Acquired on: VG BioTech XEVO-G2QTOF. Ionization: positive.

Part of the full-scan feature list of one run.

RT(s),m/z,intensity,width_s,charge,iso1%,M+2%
340,112.017,3.6e2,8,-,-,-
341,111.520,1.7e2,5,-,-,-
341,147.933,1.4e2,7,-,-,-
341,576.278,1.1e2,6,-,-,-
341,209.151,1.5e2,3,-,-,-
341,199.988,1.4e2,7,-,-,-
341,153.127,2.5e2,5,-,-,-
341,195.140,1.2e2,6,-,-,-
341,533.221,2.2e2,5,-,-,-
341,154.989,1.4e2,4,-,-,-
342,1043.476,2.3e2,3,1,83,-
342,573.316,1.2e2,3,-,-,-
342,649.217,2.2e2,4,-,-,-
342,186.956,2.2e2,6,-,-,-
342,546.312,2.0e2,2,-,-,-
342,145.049,1.4e2,3,-,-,-
342,587.328,1.4e2,3,-,-,-
342,183.135,1.3e2,3,-,-,-
342,290.607,1.3e2,3,-,-,-
343,1007.557,2.1e2,3,-,-,-
343,405.283,1.9e2,3,-,-,-
343,365.144,1.8e2,3,-,-,-
343,317.172,1.8e2,2,-,-,-
343,291.603,1.6e2,2,-,-,-
343,525.258,1.4e2,3,-,-,-
343,722.299,1.2e2,3,-,-,-
343,467.245,2.8e2,3,-,-,-
343,325.120,1.7e2,4,-,-,-
343,730.791,1.5e2,2,2,72,-
343,549.333,1.4e2,4,-,-,-
343,1087.485,1.3e2,3,-,-,-
343,487.249,1.1e2,2,-,-,-
344,442.309,1.9e2,4,-,-,-
344,596.377,1.4e2,3,-,-,-
344,157.121,1.3e2,2,-,-,-
344,504.292,1.2e2,3,-,-,-
344,707.351,1.7e2,1,-,-,-
344,451.250,3.6e2,3,-,-,-
344,433.233,2.1e2,3,-,-,-
344,281.152,1.8e2,2,-,-,-
344,158.005,1.7e2,5,-,-,-
344,434.343,1.6e2,1,-,-,-
344,128.948,1.3e2,2,-,-,-
344,551.234,1.3e2,3,-,-,-
344,546.319,1.4e2,3,-,-,-
344,225.146,1.4e2,4,-,-,-
345,154.993,1.7e2,3,-,-,-
345,535.238,1.7e2,3,-,-,-
345,568.226,3.5e2,4,1,46,-
345,470.266,3.0e2,2,-,-,-
345,171.991,1.5e2,2,-,-,-
345,381.135,1.5e2,3,-,-,-
345,423.300,1.2e2,5,-,-,-
345,576.303,1.1e2,2,-,-,-
345,609.165,1.4e2,1,-,-,-
345,139.987,1.3e2,2,-,-,-
345,139.112,2.2e2,3,-,-,-
346,186.960,2.3e2,2,-,-,-
346,531.212,2.2e2,2,-,-,-
346,171.148,1.4e2,5,-,-,-
346,107.088,1.2e2,1,-,-,-
346,470.256,2.7e2,2,-,-,-
346,283.171,2.3e2,2,-,-,-
346,149.929,2.0e2,1,-,-,-
346,590.287,1.7e2,2,-,-,-
346,602.260,1.5e2,1,-,-,-
346,102.034,1.1e2,5,-,-,-
346,568.245,2.0e2,3,-,-,-
346,188.958,1.2e2,4,-,-,-
347,169.973,1.9e2,5,-,-,-
347,90.506,1.6e2,3,-,-,-
347,141.986,1.5e2,2,-,-,-
347,470.251,1.2e2,1,-,-,-
347,171.137,1.2e2,1,-,-,-
347,153.128,1.8e2,3,-,-,-
347,209.154,1.2e2,1,-,-,-
347,130.049,1.6e2,2,-,-,-
347,182.983,1.3e2,1,-,-,-
347,147.929,1.3e2,3,-,-,-
347,184.986,2.6e2,3,-,-,-
347,433.323,2.1e2,2,-,-,-
347,111.521,1.7e2,4,-,-,-
348,89.507,1.5e2,3,-,-,-
348,157.124,1.3e2,4,-,-,-
348,110.021,2.6e2,3,-,-,-
348,186.955,2.7e2,3,-,-,-
348,128.951,2.3e2,7,-,-,-
348,534.225,1.6e2,2,-,-,-
348,590.275,1.2e2,1,-,-,-
349,551.240,1.9e2,3,-,-,-
352,107.085,2.8e2,10,-,-,-
352,1097.421,2.6e2,6,-,-,-
352,95.085,1.8e2,10,-,-,-
352,363.130,1.1e2,7,-,-,-
353,1136.445,2.1e2,10,-,-,-
353,532.327,1.5e2,5,-,-,-
353,1116.450,1.4e2,5,-,-,-
353,109.066,1.3e2,10,-,-,-
353,680.180,1.3e2,9,-,-,-
354,1196.428,1.2e2,5,-,-,-
356,723.200,1.3e2,10,-,-,-
356,607.206,1.2e2,8,-,-,-
356,537.122,1.1e2,8,-,-,-
356,124.081,1.1e2,11,-,-,-
358,624.205,1.4e2,4,-,-,-
358,531.210,2.5e2,3,-,-,-
359,169.976,2.4e2,3,-,-,-
359,158.002,2.1e2,3,-,-,-
359,531.193,2.0e2,2,-,-,-
359,183.134,1.3e2,2,-,-,-
360,451.257,1.2e2,3,-,-,-
360,186.958,2.5e2,6,-,-,-
360,163.040,1.4e2,3,-,-,-
360,299.154,1.1e2,2,-,-,-
361,520.297,2.8e2,1,-,-,-
361,224.163,2.1e2,4,-,-,-
361,139.109,1.5e2,2,-,-,-
361,112.019,3.6e2,3,-,-,-
361,541.230,2.6e2,2,-,-,-
361,546.308,2.3e2,2,-,-,-
361,125.094,2.3e2,4,-,-,-
361,1005.509,1.6e2,3,-,-,-
361,169.979,2.1e2,2,-,-,-
361,184.986,1.9e2,4,-,-,-
362,541.218,3.7e2,2,-,-,-
362,281.156,2.7e2,3,-,-,-
362,199.985,1.2e2,3,-,-,-
362,225.152,1.5e2,2,-,-,-
362,183.136,1.2e2,3,-,-,-
362,299.163,3.3e2,4,-,-,-
362,281.152,2.4e2,3,-,-,-
362,542.229,1.6e2,2,-,-,-
362,89.508,1.4e2,3,-,-,-
362,139.987,2.0e2,2,-,-,-
362,169.975,1.6e2,1,-,-,-
362,282.158,1.6e2,2,-,-,-
362,223.994,1.1e2,3,-,-,-
363,170.094,1.7e2,1,-,-,-
363,223.169,1.4e2,1,-,-,-
363,487.263,1.3e2,2,-,-,-
363,551.230,1.3e2,2,-,-,-
363,130.966,2.8e2,12,-,-,-
363,171.992,2.3e2,2,-,-,-
363,467.241,2.1e2,2,-,-,-
363,90.503,1.7e2,2,-,-,-
363,182.987,2.7e2,1,-,-,-
363,541.215,2.4e2,1,-,-,-
363,281.145,1.6e2,3,-,-,-
364,128.951,2.8e2,1,-,-,-
364,381.136,2.8e2,2,-,-,-
364,184.984,2.7e2,2,-,-,-
364,548.310,1.7e2,1,-,-,-
364,265.181,1.4e2,3,-,-,-
364,533.211,1.3e2,2,-,-,-
364,156.990,1.2e2,3,-,-,-
364,186.956,3.1e2,3,-,-,-
364,102.035,1.6e2,2,-,-,-
364,225.150,1.5e2,2,-,-,-
364,223.988,1.3e2,4,-,-,-
364,141.982,1.2e2,3,-,-,-
364,182.959,1.1e2,4,-,-,-
365,110.020,3.6e2,7,-,-,-
365,253.180,1.2e2,3,-,-,-
365,154.991,2.1e2,2,-,-,-
365,130.049,1.7e2,1,-,-,-
365,91.504,1.3e2,3,-,-,-
365,142.120,1.2e2,2,-,-,-
365,90.502,1.2e2,2,-,-,-
365,147.075,1.3e2,1,-,-,-
365,199.989,1.7e2,3,-,-,-
365,171.995,1.5e2,1,-,-,-
365,128.950,2.5e2,4,-,-,-
366,169.123,1.8e2,2,-,-,-
366,169.977,3.1e2,5,-,-,-
366,139.113,2.0e2,3,-,-,-
366,153.127,3.0e2,1,-,-,-
366,295.220,1.6e2,2,-,-,-
366,157.999,1.6e2,1,-,-,-
366,147.931,1.4e2,3,-,-,-
366,182.986,1.8e2,4,-,-,-
366,142.123,1.2e2,6,-,-,-
367,171.140,2.6e2,2,-,-,-
367,223.987,1.2e2,3,-,-,-
368,213.145,2.6e2,3,-,-,-
368,89.505,1.7e2,3,-,-,-
368,111.523,1.1e2,3,-,-,-
368,532.337,2.9e2,2,-,-,-
368,169.123,1.8e2,4,-,-,-
368,191.164,1.6e2,4,-,-,-
368,111.519,1.5e2,8,-,-,-
368,227.164,1.3e2,4,-,-,-
369,130.051,1.8e2,2,-,-,-
369,229.122,1.8e2,1,-,-,-
369,139.989,1.7e2,7,-,-,-
369,199.986,1.6e2,3,-,-,-
369,532.316,1.2e2,2,-,-,-
369,163.037,1.7e2,4,-,-,-
369,295.224,1.6e2,3,-,-,-
369,188.954,1.5e2,2,-,-,-
369,139.109,1.3e2,2,-,-,-
369,625.195,1.1e2,2,-,-,-
369,549.215,2.2e2,1,-,-,-
369,239.168,1.7e2,4,-,-,-
369,113.015,1.5e2,1,-,-,-
369,182.964,1.4e2,2,-,-,-
370,568.233,2.3e2,1,-,-,-
370,186.982,2.2e2,2,-,-,-
370,504.294,2.2e2,5,-,-,-
370,172.108,2.4e2,2,-,-,-
370,172.104,2.8e2,4,-,-,-
370,90.507,2.6e2,2,-,-,-
370,130.048,1.7e2,2,-,-,-
370,190.956,1.6e2,4,-,-,-
370,213.148,1.4e2,1,-,-,-
370,153.090,1.1e2,2,-,-,-
371,533.225,2.1e2,3,-,-,-
371,534.230,1.4e2,1,-,-,-
371,552.237,2.1e2,2,-,-,-
371,550.213,1.6e2,2,-,-,-
371,625.219,1.5e2,2,-,-,-
371,133.100,1.4e2,2,-,-,-
371,505.226,1.1e2,1,-,-,-
372,517.223,3.7e2,3,-,-,-
372,533.217,2.9e2,2,-,-,-
372,153.128,2.6e2,3,-,-,-
372,182.982,1.5e2,2,-,-,-
372,172.101,1.4e2,3,-,-,-
372,535.217,1.3e2,3,-,-,-
372,437.275,2.2e2,2,-,-,-
372,409.280,1.2e2,1,-,-,-
373,536.235,3.0e2,1,1,40,-
373,89.505,1.6e2,3,-,-,-
373,223.990,2.3e2,2,-,-,-
373,154.989,1.7e2,2,-,-,-
373,485.259,3.3e2,2,-,-,-
373,568.236,1.4e2,4,-,-,-
373,549.202,1.3e2,4,-,-,-
373,283.172,1.2e2,3,-,-,-
373,111.521,2.2e2,4,-,-,-
373,401.249,1.2e2,2,-,-,-
373,102.033,1.1e2,6,-,-,-
374,570.242,1.5e2,3,-,-,-
374,169.984,1.4e2,3,-,-,-
374,149.930,1.1e2,3,-,-,-
374,419.255,1.4e2,5,-,-,-
374,453.249,1.4e2,3,-,-,-
375,1137.452,3.2e2,2,-,-,-
375,454.273,1.2e2,3,-,-,-
375,417.239,1.8e2,3,-,-,-
375,1057.535,3.0e2,2,-,-,-
375,533.231,3.0e2,2,-,-,-
375,1138.470,2.4e2,2,-,-,-
375,453.274,1.9e2,5,-,-,-
375,365.141,1.3e2,3,-,-,-
375,1058.523,2.4e2,3,-,-,-
375,436.257,1.7e2,3,-,-,-
376,553.232,2.9e2,2,-,-,-
376,453.265,2.8e2,3,-,-,-
376,1137.504,2.1e2,3,-,-,-
376,553.251,1.7e2,3,-,-,-
376,169.974,1.6e2,3,-,-,-
376,184.983,1.2e2,3,-,-,-
376,156.992,1.1e2,6,-,-,-
376,607.185,2.0e2,4,-,-,-
377,171.993,1.5e2,6,-,-,-
379,224.163,2.2e2,4,-,-,-
379,169.120,1.5e2,3,-,-,-
379,223.985,1.4e2,5,-,-,-
379,112.516,1.2e2,3,-,-,-
379,188.956,2.0e2,1,-,-,-
379,567.233,1.7e2,3,-,-,-
379,90.505,1.6e2,5,-,-,-
379,113.015,1.3e2,4,-,-,-
379,153.128,2.4e2,5,-,-,-
379,549.218,2.3e2,5,-,-,-
379,169.123,2.1e2,2,-,-,-
379,128.950,2.0e2,6,-,-,-
379,158.003,1.4e2,2,-,-,-
379,148.062,1.1e2,2,-,-,-
380,130.966,2.8e2,3,-,-,-
380,197.157,1.4e2,5,-,-,-
380,128.948,1.2e2,2,-,-,-
380,130.049,1.2e2,6,-,-,-
380,147.076,1.1e2,2,-,-,-
380,285.186,2.6e2,1,-,-,-
380,171.137,1.5e2,2,-,-,-
380,139.986,2.0e2,5,-,-,-
380,453.255,2.9e2,1,-,-,-
380,90.507,2.6e2,2,-,-,-
380,225.148,1.7e2,2,-,-,-
380,113.018,1.7e2,1,-,-,-
380,552.238,1.7e2,2,-,-,-
380,154.989,1.5e2,4,-,-,-
380,197.150,1.2e2,2,-,-,-
380,186.957,2.9e2,6,-,-,-
380,509.176,1.9e2,2,-,-,-
380,224.168,1.6e2,3,-,-,-
380,157.121,1.3e2,2,-,-,-
381,527.236,2.2e2,1,-,-,-
381,243.101,1.8e2,2,-,-,-
381,534.336,1.7e2,2,-,-,-
381,506.310,1.8e2,2,-,-,-
381,182.984,1.7e2,3,-,-,-
381,186.953,1.6e2,2,-,-,-
381,223.991,1.6e2,3,-,-,-
381,205.143,1.5e2,1,-,-,-
381,453.265,3.1e2,2,-,-,-
381,188.955,1.9e2,3,-,-,-
381,153.124,2.9e2,5,-,-,-
381,130.007,1.7e2,2,-,-,-
381,156.989,1.4e2,2,-,-,-
381,171.103,1.3e2,3,-,-,-
381,185.155,1.2e2,3,-,-,-
382,295.229,2.6e2,1,-,-,-
382,135.118,1.9e2,2,-,-,-
382,90.504,1.8e2,2,-,-,-
382,149.929,1.4e2,1,-,-,-
382,186.982,1.3e2,2,-,-,-
382,133.099,1.1e2,3,-,-,-
382,532.324,1.9e2,1,1,36,-
382,156.992,1.9e2,0,-,-,-
382,112.517,1.6e2,2,-,-,-
382,111.520,1.7e2,4,-,-,-
382,155.106,1.4e2,4,-,-,-
382,286.193,1.3e2,1,-,-,-
382,130.967,2.7e2,1,-,-,-
382,227.125,1.3e2,3,-,-,-
383,171.138,2.3e2,1,-,-,-
383,453.258,2.3e2,3,-,-,-
383,283.173,1.6e2,1,-,-,-
383,90.509,1.5e2,2,-,-,-
383,190.956,1.3e2,5,-,-,-
383,469.263,2.8e2,2,-,-,-
383,469.252,2.3e2,3,-,-,-
383,169.120,1.4e2,3,-,-,-
383,112.520,1.8e2,2,-,-,-
383,113.017,1.8e2,1,-,-,-
383,433.243,2.7e2,1,-,-,-
384,504.294,3.4e2,1,-,-,-
384,532.332,3.1e2,1,1,26,-
384,102.034,1.5e2,2,-,-,-
384,157.998,1.2e2,1,-,-,-
384,184.987,2.9e2,2,-,-,-
384,223.987,1.6e2,3,-,-,-
384,169.977,2.7e2,6,-,-,-
384,399.230,1.4e2,3,-,-,-
384,169.088,2.3e2,1,-,-,-
384,139.988,2.3e2,4,-,-,-
384,295.224,2.1e2,3,-,-,-
385,224.166,2.4e2,3,-,-,-
385,267.179,1.3e2,2,-,-,-
385,533.232,1.2e2,1,-,-,-
385,130.049,2.0e2,2,-,-,-
385,147.931,1.5e2,3,-,-,-
385,148.061,1.2e2,3,-,-,-
385,158.005,2.1e2,1,-,-,-
385,533.239,1.2e2,2,-,-,-
385,185.158,1.4e2,2,-,-,-
385,184.984,2.4e2,1,-,-,-
385,131.535,1.4e2,2,-,-,-
386,149.933,1.2e2,2,-,-,-
386,451.229,1.2e2,2,-,-,-
386,516.206,2.4e2,3,-,-,-
386,154.992,1.9e2,2,-,-,-
386,171.136,1.6e2,3,-,-,-
386,153.127,3.2e2,9,-,-,-
387,130.005,1.7e2,1,-,-,-
387,293.211,1.2e2,1,-,-,-
387,186.982,1.5e2,2,-,-,-
387,139.110,1.2e2,2,-,-,-
388,533.228,1.8e2,1,-,-,-
388,195.994,1.8e2,3,-,-,-
388,253.181,1.2e2,4,-,-,-
388,186.958,2.9e2,1,-,-,-
388,158.002,2.0e2,3,-,-,-
388,199.989,1.4e2,2,-,-,-
388,223.175,1.2e2,2,-,-,-
388,130.964,2.8e2,3,-,-,-
388,182.987,1.3e2,4,-,-,-
388,253.218,1.1e2,3,-,-,-
388,367.187,1.1e2,2,-,-,-
388,267.194,1.1e2,3,-,-,-
390,246.150,2.3e2,5,-,-,-
390,139.113,1.7e2,3,-,-,-
390,113.016,1.4e2,3,-,-,-
390,472.281,1.2e2,3,-,-,-
390,141.983,1.1e2,4,-,-,-
390,130.051,1.6e2,2,-,-,-
390,199.167,1.2e2,4,-,-,-
390,455.276,2.2e2,1,-,-,-
390,139.988,2.0e2,4,-,-,-
390,125.095,1.5e2,4,-,-,-
391,293.186,2.1e2,1,-,-,-
391,469.258,1.7e2,2,-,-,-
391,436.255,3.2e2,2,-,-,-
391,535.246,2.9e2,3,-,-,-
391,90.507,2.3e2,1,-,-,-
391,169.976,2.0e2,2,-,-,-
391,128.948,1.4e2,3,-,-,-
391,130.969,1.6e2,1,-,-,-
